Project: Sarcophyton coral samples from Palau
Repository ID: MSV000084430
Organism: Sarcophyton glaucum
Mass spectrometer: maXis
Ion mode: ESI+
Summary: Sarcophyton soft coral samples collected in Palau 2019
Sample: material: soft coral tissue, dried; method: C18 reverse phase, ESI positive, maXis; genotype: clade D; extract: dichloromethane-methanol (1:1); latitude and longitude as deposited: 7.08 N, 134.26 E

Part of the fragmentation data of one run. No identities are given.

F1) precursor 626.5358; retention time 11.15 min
mz = np.array([626.536,624.572,624.520,624.032,623.474,623.028,370.287,356.341,312.214,311.210,239.218,227.108,191.156,163.123,157.023,144.075,99.011,84.992])
height = np.array([1.00,0.01,0.02,0.05,0.02,0.09,0.02,0.02,0.03,0.12,0.04,0.01,0.02,0.01,0.01,0.01,0.15,0.12])

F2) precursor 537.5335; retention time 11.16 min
mz = np.array([537.531,300.315,299.292,283.268,282.265,281.282])
height = np.array([0.04,0.03,0.16,0.22,1.00,0.12])

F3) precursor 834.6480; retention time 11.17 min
mz = np.array([834.648,831.621])
height = np.array([1.00,0.01])

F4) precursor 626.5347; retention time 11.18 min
mz = np.array([626.536,624.524,624.039,623.484,623.031,565.456,540.998,312.211,311.210,257.229,239.214,209.170,195.152,191.156,144.073,123.089,99.010,84.993])
height = np.array([1.00,0.03,0.04,0.02,0.09,0.02,0.03,0.02,0.16,0.03,0.02,0.02,0.02,0.02,0.03,0.01,0.19,0.09])

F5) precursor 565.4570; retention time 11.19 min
mz = np.array([565.457,563.451,562.524,310.297,310.211,309.206,308.190,307.191,264.250,171.095,159.090,149.105,147.090,133.073,119.053,107.054,105.036,95.053])
height = np.array([1.00,0.17,0.04,0.03,0.06,0.30,0.02,0.14,0.04,0.02,0.03,0.03,0.03,0.03,0.02,0.03,0.02,0.03])

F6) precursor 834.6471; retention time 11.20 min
mz = np.array([834.648,832.631,831.636,831.116,404.342])
height = np.array([1.00,0.01,0.01,0.01,0.01])

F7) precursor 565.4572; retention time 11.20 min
mz = np.array([565.456,563.457,562.521,311.218,310.298,310.210,309.206,307.190,282.267,264.255,173.110,161.108,157.077,133.074,119.055,105.036,95.051,93.036])
height = np.array([1.00,0.04,0.02,0.02,0.01,0.06,0.23,0.04,0.02,0.01,0.02,0.01,0.02,0.02,0.01,0.02,0.03,0.02])

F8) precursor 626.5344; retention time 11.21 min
mz = np.array([626.536,624.533,624.036,623.386,623.033,606.606,566.454,565.455,311.207,271.247,261.095,239.219,157.021,144.074,135.088,123.086,99.011,84.992])
height = np.array([1.00,0.07,0.08,0.03,0.13,0.02,0.05,0.07,0.06,0.03,0.02,0.03,0.02,0.05,0.02,0.02,0.15,0.18])

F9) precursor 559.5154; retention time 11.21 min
mz = np.array([559.517,557.474,557.437,556.526,307.199,303.216,302.270,161.104,149.107,131.055,121.072])
height = np.array([1.00,0.02,0.02,0.02,0.01,0.01,0.05,0.01,0.01,0.02,0.01])

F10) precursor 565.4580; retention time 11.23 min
mz = np.array([565.458,563.457,310.208,309.206,282.269,264.251,213.149,161.105,159.091,149.106,147.090,145.073,135.088,121.070,107.057,95.054,93.035,81.033])
height = np.array([1.00,0.02,0.01,0.04,0.02,0.02,0.01,0.01,0.01,0.02,0.01,0.01,0.01,0.01,0.01,0.01,0.01,0.01])

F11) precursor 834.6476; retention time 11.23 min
mz = np.array([834.648,832.655,832.620,831.604,831.111,820.635,672.577,566.463,565.462,496.327,360.182,359.166,329.202,226.931,128.114])
height = np.array([1.00,0.02,0.01,0.04,0.02,0.02,0.01,0.01,0.02,0.01,0.01,0.01,0.01,0.02,0.01])

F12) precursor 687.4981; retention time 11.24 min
mz = np.array([687.497,685.437,280.108,279.106])
height = np.array([0.91,0.32,0.16,1.00])

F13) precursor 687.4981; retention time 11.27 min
mz = np.array([687.499,685.548,685.440,685.365,684.603,684.528,565.470,396.366,383.354,280.119,279.106,258.187,185.106,161.106,147.089,133.075])
height = np.array([0.66,0.08,0.84,0.05,0.15,0.05,0.07,0.11,0.08,0.08,1.00,0.06,0.06,0.06,0.07,0.07])

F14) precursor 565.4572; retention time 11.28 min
mz = np.array([565.457,310.299,310.211,309.206,283.269,282.263,265.256,264.253,252.254,159.089,149.106,147.088,135.088,133.073,119.053,107.052,105.037,93.037])
height = np.array([1.00,0.01,0.01,0.03,0.01,0.03,0.02,0.12,0.01,0.01,0.01,0.01,0.01,0.01,0.01,0.01,0.01,0.01])

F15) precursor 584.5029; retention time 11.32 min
mz = np.array([584.502,582.489,582.268,543.500,542.488,328.253,327.220,326.235,282.264,269.210,219.079,173.109,159.091,145.077,135.089,119.054,107.054,105.038])
height = np.array([1.00,0.22,0.06,0.07,0.08,0.09,0.06,0.07,0.16,0.09,0.06,0.09,0.08,0.13,0.11,0.06,0.13,0.07])

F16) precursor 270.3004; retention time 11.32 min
mz = np.array([270.300,268.247,255.234,230.124,227.233,226.233,186.199,184.184,171.097,157.075,147.088,119.056,114.094,109.072,107.054,102.096,85.066])
height = np.array([1.00,0.05,0.02,0.02,0.02,0.13,0.37,0.04,0.02,0.02,0.02,0.02,0.02,0.02,0.02,0.04,0.02])

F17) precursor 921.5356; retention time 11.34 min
mz = np.array([921.537,918.597,905.526,904.519,903.520,646.232,645.230,644.236,643.230,642.226,639.274,628.223,627.218,626.223,625.220,621.268,583.208,551.264])
height = np.array([0.16,0.06,0.05,0.07,0.10,0.06,0.23,0.25,0.67,0.13,0.05,0.12,0.28,0.42,1.00,0.05,0.07,0.05])

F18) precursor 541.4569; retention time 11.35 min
mz = np.array([541.457,538.619,538.586,300.291,287.226,286.255,284.284,283.269,282.260,265.255,264.253,256.243])
height = np.array([1.00,0.01,0.01,0.01,0.01,0.01,0.01,0.01,0.02,0.01,0.02,0.01])

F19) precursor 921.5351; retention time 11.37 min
mz = np.array([921.531,905.525,904.528,903.525,646.233,645.233,644.231,643.232,642.225,639.282,628.220,627.219,626.224,625.221,621.272,593.199,591.259,583.210])
height = np.array([0.12,0.04,0.09,0.11,0.06,0.16,0.18,0.44,0.10,0.04,0.13,0.36,0.43,1.00,0.04,0.05,0.04,0.06])

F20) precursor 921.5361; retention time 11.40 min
mz = np.array([921.535,905.526,904.532,903.524,646.231,645.229,644.231,643.233,642.225,628.221,627.220,626.225,625.222,623.281,622.279,621.269,593.197,583.212])
height = np.array([0.10,0.04,0.09,0.11,0.05,0.17,0.17,0.45,0.09,0.10,0.43,0.51,1.00,0.04,0.08,0.06,0.07,0.04])

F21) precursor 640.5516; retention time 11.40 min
mz = np.array([640.553,638.535,637.622,573.483,298.196,297.192,295.178,285.265,268.251,267.251,195.152,177.140,144.075,117.023,109.069,107.054,99.011,84.992])
height = np.array([1.00,0.25,0.03,0.02,0.04,0.22,0.03,0.07,0.02,0.03,0.08,0.04,0.02,0.02,0.03,0.02,0.05,0.10])

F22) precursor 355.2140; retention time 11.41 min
mz = np.array([355.214,353.152,82.036])
height = np.array([1.00,0.05,0.05])

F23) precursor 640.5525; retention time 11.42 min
mz = np.array([640.550,638.537,637.635,573.490,356.273,298.192,297.191,295.176,285.265,267.252,196.155,195.154,177.141,144.075,117.024,111.085,99.011,84.992])
height = np.array([1.00,0.28,0.02,0.02,0.02,0.02,0.18,0.04,0.03,0.04,0.02,0.06,0.04,0.04,0.02,0.03,0.02,0.14])

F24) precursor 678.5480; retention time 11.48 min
mz = np.array([678.547,676.528,675.593,675.515,616.560,615.552,614.548,424.300,423.303,422.299,376.305,359.304,358.298,331.250,220.146])
height = np.array([1.00,0.05,0.03,0.05,0.02,0.08,0.24,0.05,0.15,0.46,0.02,0.05,0.14,0.03,0.01])

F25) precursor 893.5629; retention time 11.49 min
mz = np.array([893.560,616.257,615.258,614.246,541.249,540.243,539.238])
height = np.array([0.32,0.11,0.23,0.05,0.07,0.40,1.00])

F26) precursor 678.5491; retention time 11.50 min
mz = np.array([678.550,676.534,675.584,675.521,616.554,615.554,614.550,425.315,424.302,423.304,422.300,360.307,359.301,358.299,331.251,220.154,136.047])
height = np.array([1.00,0.05,0.03,0.07,0.02,0.10,0.24,0.02,0.04,0.18,0.61,0.02,0.06,0.23,0.03,0.02,0.03])

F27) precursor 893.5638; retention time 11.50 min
mz = np.array([893.562,616.261,615.257,614.248,541.243,540.244,539.240])
height = np.array([0.28,0.10,0.22,0.04,0.07,0.43,1.00])

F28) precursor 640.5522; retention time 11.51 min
mz = np.array([640.550,638.645,638.542,638.461,298.199,297.192,295.179,285.265,267.249,195.153,177.140,144.075,123.087,117.023,111.086,99.011,84.993,81.034])
height = np.array([1.00,0.02,0.27,0.02,0.06,0.23,0.03,0.03,0.04,0.04,0.05,0.04,0.02,0.03,0.02,0.06,0.19,0.03])

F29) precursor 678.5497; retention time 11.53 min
mz = np.array([678.548,676.534,675.600,675.521,616.549,615.555,614.549,424.298,423.304,422.301,360.312,359.300,358.299,331.247,220.149])
height = np.array([1.00,0.04,0.02,0.07,0.02,0.09,0.26,0.04,0.16,0.54,0.03,0.05,0.19,0.02,0.02])

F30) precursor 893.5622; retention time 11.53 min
mz = np.array([893.563,616.263,615.259,614.249,583.230,541.248,540.245,539.241])
height = np.array([0.34,0.12,0.22,0.03,0.05,0.08,0.40,1.00])

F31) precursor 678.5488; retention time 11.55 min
mz = np.array([678.549,676.554,675.514,675.452,616.545,615.554,614.546,424.301,423.302,422.300,383.357,360.313,359.299,358.298,331.255,220.151,136.045,99.008])
height = np.array([1.00,0.06,0.04,0.02,0.02,0.11,0.28,0.06,0.15,0.65,0.03,0.02,0.05,0.24,0.03,0.03,0.05,0.02])

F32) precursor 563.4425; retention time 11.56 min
mz = np.array([563.443,561.513,561.375,560.515,325.204,310.206,309.208,308.190,307.190,304.250,199.128,161.106,159.096,157.077,149.107,149.073,133.072,121.069])
height = np.array([1.00,0.06,0.03,0.15,0.02,0.02,0.07,0.02,0.04,0.03,0.02,0.02,0.03,0.02,0.02,0.02,0.02,0.02])

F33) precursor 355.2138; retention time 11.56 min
mz = np.array([355.214,353.164,179.080])
height = np.array([1.00,0.06,0.06])

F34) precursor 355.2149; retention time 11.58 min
mz = np.array([355.213,353.174,353.143,297.135,250.042,199.010,187.016,134.974,81.034])
height = np.array([1.00,0.06,0.07,0.05,0.05,0.05,0.09,0.05,0.06])

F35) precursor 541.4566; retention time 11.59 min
mz = np.array([541.455,538.611,538.260,385.228,349.185,311.282,300.317,283.262,282.266,265.258,256.250,179.043,158.939,109.067])
height = np.array([1.00,0.09,0.03,0.02,0.02,0.07,0.06,0.03,0.05,0.03,0.07,0.03,0.04,0.02])

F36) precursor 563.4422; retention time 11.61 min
mz = np.array([563.441,561.522,561.489,561.388,560.520,307.189,285.205,282.267,197.107,175.085,173.107,171.090,149.106,149.068,121.071,119.057,109.069,81.034])
height = np.array([1.00,0.04,0.03,0.03,0.11,0.08,0.01,0.01,0.01,0.01,0.02,0.01,0.02,0.02,0.02,0.01,0.02,0.02])

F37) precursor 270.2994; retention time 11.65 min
mz = np.array([270.300,268.248,230.130,227.240,226.234,204.041,187.199,186.199,184.182,161.110,102.097,83.049])
height = np.array([1.00,0.04,0.03,0.05,0.20,0.04,0.06,0.46,0.03,0.04,0.04,0.03])

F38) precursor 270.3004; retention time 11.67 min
mz = np.array([270.300,268.253,254.232,227.236,226.236,186.199,184.185,114.097,105.037,83.050,69.031])
height = np.array([1.00,0.05,0.04,0.03,0.18,0.28,0.03,0.03,0.03,0.06,0.03])

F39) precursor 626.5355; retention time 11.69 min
mz = np.array([626.536,624.523,624.029,623.033,567.458,541.007,371.290,370.282,355.279,312.214,311.210,283.177,223.047,158.092,144.074,99.010,84.993,71.046])
height = np.array([1.00,0.05,0.02,0.10,0.02,0.02,0.02,0.02,0.02,0.07,0.15,0.02,0.02,0.03,0.03,0.25,0.11,0.02])

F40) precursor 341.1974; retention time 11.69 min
mz = np.array([341.199,339.186,297.318,296.309,205.988,93.036])
height = np.array([1.00,0.12,0.10,0.06,0.07,0.06])

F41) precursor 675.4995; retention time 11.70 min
mz = np.array([675.499,673.527,672.568,615.553,614.546,422.302,295.128,294.125,293.123])
height = np.array([0.82,0.05,0.03,0.07,0.23,0.04,0.04,0.18,1.00])

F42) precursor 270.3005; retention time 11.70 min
mz = np.array([270.299,227.238,226.235,203.044,187.204,186.199,184.183,119.053,102.093,102.057])
height = np.array([1.00,0.04,0.21,0.03,0.05,0.45,0.06,0.03,0.11,0.03])

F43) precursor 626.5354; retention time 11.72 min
mz = np.array([626.536,624.030,623.512,623.030,606.619,567.448,311.207,297.197,271.247,258.236,239.221,209.172,161.108,109.071,100.015,99.011,85.066,84.993])
height = np.array([1.00,0.05,0.02,0.09,0.03,0.02,0.11,0.02,0.03,0.02,0.02,0.04,0.03,0.02,0.03,0.33,0.02,0.11])

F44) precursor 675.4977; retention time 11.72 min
mz = np.array([675.499,673.536,672.546,617.471,615.544,615.455,614.553,613.452,383.357,294.124,293.122])
height = np.array([0.84,0.04,0.03,0.04,0.03,0.05,0.30,0.03,0.04,0.17,1.00])

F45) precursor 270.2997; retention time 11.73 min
mz = np.array([270.300,268.249,227.238,226.233,204.046,187.204,186.201,170.169,102.095])
height = np.array([1.00,0.03,0.04,0.22,0.02,0.03,0.21,0.02,0.03])

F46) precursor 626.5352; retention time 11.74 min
mz = np.array([626.536,624.525,624.029,623.033,606.615,567.457,370.281,312.218,311.209,239.219,209.171,191.160,157.021,144.074,100.014,99.010,95.050,84.993])
height = np.array([1.00,0.03,0.06,0.13,0.02,0.03,0.02,0.03,0.13,0.02,0.03,0.03,0.02,0.04,0.05,0.25,0.02,0.12])

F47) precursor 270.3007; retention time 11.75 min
mz = np.array([270.300,268.245,226.234,204.038,187.201,186.200,156.147,148.060,143.059,119.054,102.094])
height = np.array([1.00,0.04,0.09,0.03,0.02,0.23,0.02,0.02,0.02,0.02,0.03])

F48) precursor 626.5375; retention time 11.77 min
mz = np.array([626.536,624.512,624.028,623.518,623.027,607.620,606.607,370.287,354.339,312.212,311.206,271.252,257.230,209.172,158.939,144.076,99.011,84.993])
height = np.array([1.00,0.03,0.05,0.02,0.09,0.04,0.04,0.03,0.02,0.02,0.09,0.03,0.05,0.04,0.03,0.03,0.34,0.13])

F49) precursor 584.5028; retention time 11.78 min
mz = np.array([584.502,582.480,542.488,329.257,328.251,269.212,213.145,201.140,199.128,175.125,161.106,159.092,145.075,135.088,131.055,121.069,105.037,93.035])
height = np.array([1.00,0.08,0.07,0.06,0.09,0.11,0.11,0.06,0.08,0.09,0.08,0.11,0.11,0.11,0.08,0.10,0.06,0.15])

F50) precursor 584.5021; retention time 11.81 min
mz = np.array([584.502,582.488,542.487,328.254,286.241,269.215,227.164,213.142,199.128,185.110,175.123,161.106,159.090,135.089,133.071,131.058,107.052,93.036])
height = np.array([1.00,0.07,0.08,0.23,0.06,0.11,0.07,0.10,0.08,0.08,0.06,0.07,0.14,0.09,0.08,0.06,0.19,0.08])

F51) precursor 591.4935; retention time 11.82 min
mz = np.array([591.494,589.532,589.408,588.548,363.279,336.245,335.244,334.309,296.284,159.092])
height = np.array([1.00,0.03,0.03,0.11,0.03,0.08,0.48,0.02,0.02,0.02])

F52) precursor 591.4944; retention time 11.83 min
mz = np.array([591.495,589.547,589.440,588.548,588.426,363.277,356.378,336.249,335.242,320.243,209.058])
height = np.array([1.00,0.10,0.03,0.23,0.03,0.04,0.03,0.12,0.70,0.04,0.05])

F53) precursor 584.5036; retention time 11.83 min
mz = np.array([584.502,582.486,581.638,542.488,328.249,286.236,269.211,213.145,199.129,173.104,161.110,159.092,147.088,145.073,135.090,133.074,119.054,93.037])
height = np.array([1.00,0.07,0.08,0.09,0.12,0.08,0.11,0.11,0.07,0.08,0.12,0.10,0.06,0.10,0.10,0.07,0.08,0.07])

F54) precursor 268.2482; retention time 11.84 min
mz = np.array([268.245,266.227,227.240,226.233,224.218,187.200,186.199,126.101,102.093,100.078,81.033])
height = np.array([0.11,0.09,0.08,1.00,0.09,0.15,0.83,0.10,0.10,0.12,0.16])

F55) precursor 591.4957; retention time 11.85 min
mz = np.array([591.494,589.551,589.503,589.428,589.391,588.552,574.533,356.375,337.248,336.246,335.243,307.198,179.119])
height = np.array([1.00,0.04,0.03,0.05,0.04,0.18,0.02,0.02,0.02,0.07,0.59,0.03,0.02])

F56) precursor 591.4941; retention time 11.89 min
mz = np.array([591.496,589.546,589.438,589.394,588.553,405.331,356.379,336.247,335.242,310.292,307.186])
height = np.array([1.00,0.15,0.09,0.09,0.31,0.04,0.04,0.12,0.54,0.06,0.04])

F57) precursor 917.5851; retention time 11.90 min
mz = np.array([917.584,915.700,913.680,900.588,899.563,641.279,640.287,639.281,638.278,625.220,623.281,623.245,622.270,621.274,607.254,580.263,579.264,565.242])
height = np.array([1.00,0.07,0.08,0.16,0.13,0.09,0.36,0.65,0.13,0.13,0.09,0.06,0.32,0.70,0.08,0.11,0.19,0.07])

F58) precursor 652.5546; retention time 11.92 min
mz = np.array([652.550,650.537,590.448,398.315,355.214,340.244,339.236,269.155,239.221,237.200,207.154,197.065,165.137,144.075,135.090,109.069,84.993,81.032])
height = np.array([1.00,0.26,0.08,0.03,0.03,0.03,0.11,0.03,0.04,0.03,0.07,0.03,0.05,0.06,0.03,0.03,0.14,0.03])

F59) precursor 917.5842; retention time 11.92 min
mz = np.array([917.584,915.712,913.750,913.709,899.569,886.563,640.283,639.280,638.273,625.215,623.262,622.275,621.276,607.255,589.227,580.259,579.258,565.253])
height = np.array([1.00,0.09,0.09,0.09,0.23,0.09,0.40,0.92,0.11,0.16,0.09,0.31,0.50,0.18,0.09,0.24,0.27,0.09])

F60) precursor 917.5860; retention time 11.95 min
mz = np.array([917.582,899.569,886.560,885.554,643.229,641.280,640.284,639.282,626.225,625.222,623.273,622.267,621.270,607.253,580.262,579.255,565.232,552.272])
height = np.array([0.85,0.08,0.10,0.31,0.13,0.12,0.39,1.00,0.09,0.35,0.11,0.11,0.17,0.19,0.16,0.28,0.09,0.08])
